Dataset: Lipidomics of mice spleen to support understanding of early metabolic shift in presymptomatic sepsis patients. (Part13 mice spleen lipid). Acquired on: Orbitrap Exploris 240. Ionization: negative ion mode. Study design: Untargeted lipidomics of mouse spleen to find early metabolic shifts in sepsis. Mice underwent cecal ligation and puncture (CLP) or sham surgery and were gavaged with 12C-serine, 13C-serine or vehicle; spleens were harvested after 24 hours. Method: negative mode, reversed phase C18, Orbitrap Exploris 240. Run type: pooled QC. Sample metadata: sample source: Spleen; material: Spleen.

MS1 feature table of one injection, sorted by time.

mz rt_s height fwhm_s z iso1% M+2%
207.837 221 3.4e5 10 - - -
829.095 223 1.6e6 16 - - -
844.014 223 6.7e5 15 - - -
521.081 224 2.5e6 5 1 45 30
846.011 224 1.2e6 16 - - -
746.167 224 1.1e6 8 - - -
579.070 224 9.7e5 6 1 47 -
611.132 224 7.4e5 7 - - -
831.043 224 5.6e5 18 - - -
731.066 225 2.4e6 5 1 69 53
747.168 225 1.0e6 6 1 70 -
373.045 225 9.7e5 6 - - -
821.116 225 9.3e5 5 1 79 57
773.184 225 7.8e5 5 - - -
850.122 225 6.3e5 5 1 83 -
871.044 225 5.4e5 8 - - -
812.101 225 4.7e5 6 - - -
896.082 225 3.4e5 8 - - -
299.043 225 2.8e6 5 - - -
507.121 225 1.9e6 5 1 53 22
754.178 225 1.9e6 5 - - -
865.502 225 1.7e6 4 1 44 -
709.170 225 1.5e6 5 1 73 53
317.072 225 1.5e6 5 - - -
433.102 225 1.2e6 4 - - -
867.127 225 7.0e5 6 1 76 -
833.041 225 6.2e5 15 1 77 -
1419.266 225 5.8e5 5 - - -
814.101 225 5.8e5 6 - - -
613.131 225 5.4e5 6 - - -
359.083 225 4.6e5 5 - - -
845.014 225 4.5e5 16 - - -
203.074 226 1.2e6 5 - - -
763.157 226 1.1e6 6 1 65 73
783.096 226 1.0e6 5 1 48 -
201.071 226 8.3e5 3 - - -
431.104 226 8.2e5 5 - - -
655.068 226 7.9e5 6 - - -
868.049 226 7.7e5 15 1 88 -
243.053 226 7.1e5 4 - - -
